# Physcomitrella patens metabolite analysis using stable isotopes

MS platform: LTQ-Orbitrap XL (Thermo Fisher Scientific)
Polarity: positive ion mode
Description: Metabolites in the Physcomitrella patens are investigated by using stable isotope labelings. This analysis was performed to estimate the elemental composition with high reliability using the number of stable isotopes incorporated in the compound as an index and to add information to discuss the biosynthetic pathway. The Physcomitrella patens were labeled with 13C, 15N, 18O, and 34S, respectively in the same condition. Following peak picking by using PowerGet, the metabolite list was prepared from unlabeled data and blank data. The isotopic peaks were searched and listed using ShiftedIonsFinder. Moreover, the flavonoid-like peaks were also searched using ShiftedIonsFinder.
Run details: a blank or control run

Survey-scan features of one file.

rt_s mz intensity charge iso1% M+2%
1280 112.018 1.3e4 - - -
1280 506.129 1.1e4 - - -
1280 183.102 6.6e3 - - -
1280 578.757 2.9e3 - - -
1282 110.522 7.1e3 - - -
1285 795.346 2.8e4 1 45 -
1285 246.170 6.6e3 - - -
1285 215.110 5.5e3 - - -
1285 234.134 3.0e3 - - -
1285 218.102 2.8e3 - - -
1285 236.149 2.7e3 - - -
1288 228.986 2.9e3 - - -
1290 578.338 4.0e3 - - -
1293 608.385 2.8e4 1 29 -
1293 491.118 2.4e4 - - -
1293 508.145 1.4e4 - - -
1293 495.165 8.2e3 1 31 -
1293 467.119 6.8e3 - - -
1293 1184.127 3.5e3 1 78 -
1296 290.196 8.7e3 - - -
1296 262.165 6.6e3 - - -
1296 530.202 4.6e3 - - -
1296 477.154 4.0e3 - - -
1296 482.259 3.4e3 - - -
1301 829.330 1.2e4 - - -
1301 245.138 3.3e3 - - -
1303 464.358 4.3e3 - - -
1303 233.120 3.3e3 - - -
1306 595.166 2.6e4 1 26 -
1309 188.128 3.4e4 - - -
1309 540.244 1.5e4 - - -
1309 331.154 1.1e4 - - -
1309 170.118 8.9e3 - - -
1309 233.186 6.8e3 - - -
1309 404.155 4.7e3 - - -
1311 504.208 1.5e4 - - -
1311 601.119 4.3e3 - - -
1311 186.953 3.5e3 - - -
1311 578.707 2.9e3 - - -
1314 652.411 9.5e3 - - -
1314 264.163 3.1e3 - - -
1314 157.086 2.8e3 - - -
1317 318.191 8.7e3 - - -
1317 290.160 6.0e3 - - -
1317 158.005 4.2e3 - - -
1319 533.259 7.9e3 - - -
1319 528.059 3.3e3 - - -
1319 402.358 2.8e3 - - -
1322 112.018 2.1e4 - - -
1322 771.104 1.6e4 1 35 -
1322 958.152 1.6e4 1 52 -
1322 589.155 1.1e4 - - -
1322 482.260 6.2e3 - - -
1322 606.182 4.9e3 - - -
1322 437.108 4.3e3 - - -
1324 972.131 9.6e3 1 53 -
1324 619.166 4.5e3 - - -
1327 785.083 1.2e4 1 35 -
1327 264.533 6.9e3 - - -
1327 656.226 2.9e3 - - -
1332 341.136 6.1e3 - - -
1338 186.953 4.9e3 - - -
1338 200.184 4.3e3 - - -
1338 197.657 3.5e3 - - -
1340 197.655 3.2e3 - - -
1340 578.900 2.9e3 - - -
1340 292.212 2.7e3 - - -
1343 426.233 1.1e4 - - -
1343 331.321 4.3e3 - - -
1345 449.108 3.3e4 1 24 -
1345 129.127 9.3e3 - - -
1348 110.522 1.1e4 - - -
1348 232.170 3.5e3 - - -
1351 533.259 8.8e3 - - -
1351 579.171 4.9e3 - - -
1353 465.103 1.3e4 - - -
1356 432.186 1.2e4 - - -
1356 397.149 6.9e3 - - -
1356 197.658 3.2e3 - - -
1358 516.201 7.6e3 - - -
1358 228.986 5.4e3 - - -
1358 169.086 4.5e3 - - -
1358 215.128 3.1e3 - - -
1361 618.290 1.0e4 - - -
1361 303.884 6.0e3 - - -
1361 362.217 3.5e3 - - -
1361 102.536 3.4e3 - - -
1361 245.993 3.3e3 - - -
1361 200.990 2.9e3 - - -
1364 306.191 7.8e3 - - -
1366 168.066 1.3e4 - - -
1366 231.141 3.3e3 - - -
1371 229.125 5.7e3 - - -
1374 171.034 2.7e4 - - -
1374 173.099 1.8e4 - - -
1374 152.017 3.6e3 - - -
1374 260.149 3.3e3 - - -
1374 184.112 2.9e3 - - -
1374 578.726 2.8e3 - - -
1374 182.139 2.7e3 - - -
1377 226.159 4.1e3 - - -
1379 102.034 3.6e4 - - -
1379 437.144 7.1e3 - - -
1379 200.991 4.1e3 - - -
1379 540.244 3.9e3 - - -
1382 110.522 8.0e3 - - -
1382 107.506 3.9e3 - - -
1384 112.018 2.6e4 - - -
1384 303.884 1.8e4 - - -
1384 149.956 1.8e4 - - -
1384 170.469 8.3e3 - - -
1384 100.510 7.6e3 - - -
1384 109.022 6.3e3 - - -
1384 200.972 5.8e3 - - -
1387 182.190 1.8e4 - - -
1395 132.004 3.0e4 - - -
1395 494.260 2.2e4 - - -
1395 435.129 1.6e4 - - -
1395 451.124 1.2e4 - - -
1397 110.522 9.2e3 - - -
1397 111.522 3.4e3 - - -
1400 412.218 1.3e4 - - -
1400 377.181 1.0e4 - - -
1400 278.160 4.6e3 - - -
1403 479.118 6.9e3 - - -
1403 200.991 3.1e3 - - -
1405 197.660 3.8e3 - - -
1408 112.018 1.7e4 - - -
1408 316.118 1.1e4 - - -
1408 228.986 6.2e3 - - -
1408 292.175 3.7e3 - - -
1413 241.204 3.6e4 - - -
1413 350.217 5.8e3 - - -
1413 466.082 4.3e3 - - -
1413 380.228 3.6e3 - - -
1418 303.884 1.7e4 - - -
1421 172.133 3.5e4 - - -
1421 217.191 9.7e3 - - -
1421 109.522 4.5e3 - - -
1421 258.170 3.2e3 - - -
1424 373.222 2.1e4 - - -
1424 449.108 5.5e3 - - -
1424 211.169 4.5e3 - - -
1426 173.030 3.3e4 - - -
1426 273.167 4.8e3 - - -
1426 247.136 3.3e3 - - -
1426 117.102 2.9e3 - - -
1426 243.123 2.7e3 - - -
1429 268.212 7.4e3 - - -
1429 296.243 5.2e3 - - -
1429 197.658 3.9e3 - - -
1431 201.008 1.9e4 - - -
1431 204.967 1.7e4 - - -
1431 187.960 1.6e4 1 17 -
1431 156.966 1.4e4 - - -
1431 492.208 1.2e4 - - -
1431 187.957 8.8e3 - - -
1431 128.951 8.5e3 - - -
1431 111.522 8.0e3 - - -
1431 197.993 7.0e3 - - -
1431 186.981 6.9e3 - - -
1431 225.988 6.8e3 - - -
1431 242.035 4.8e3 - - -
1431 145.930 4.5e3 - - -
1431 475.181 4.4e3 - - -
1431 305.004 4.3e3 - - -
1431 271.087 3.4e3 - - -
1431 397.191 2.7e3 - - -
1434 184.986 3.0e4 - - -
1434 184.961 2.9e4 - - -
1434 159.965 9.5e3 - - -
1434 100.510 8.3e3 - - -
1434 176.972 7.2e3 - - -
1434 228.986 7.0e3 - - -
1434 186.959 5.7e3 - - -
1434 190.951 5.0e3 - - -
1434 159.962 5.0e3 - - -
1434 113.017 4.7e3 - - -
1434 139.988 4.6e3 - - -
1434 230.985 4.2e3 - - -
1436 110.522 7.2e3 - - -
1436 116.524 5.0e3 - - -
1436 280.175 3.8e3 - - -
1439 213.112 4.4e3 - - -
1439 940.142 3.5e3 - - -
1439 197.154 3.4e3 - - -
1439 702.213 3.0e3 - - -
1441 428.249 1.4e4 - - -
1441 417.118 1.1e4 - - -
1441 249.170 4.3e3 - - -
1441 266.196 3.5e3 - - -
1444 152.018 5.3e3 - - -
1444 245.157 3.1e3 - - -
1447 446.202 1.1e4 - - -
1447 411.165 5.5e3 - - -
1454 462.197 4.7e3 - - -
1457 295.212 2.8e3 - - -
1460 144.982 2.8e3 - - -
1462 424.218 2.1e4 - - -
1462 389.181 1.4e4 - - -
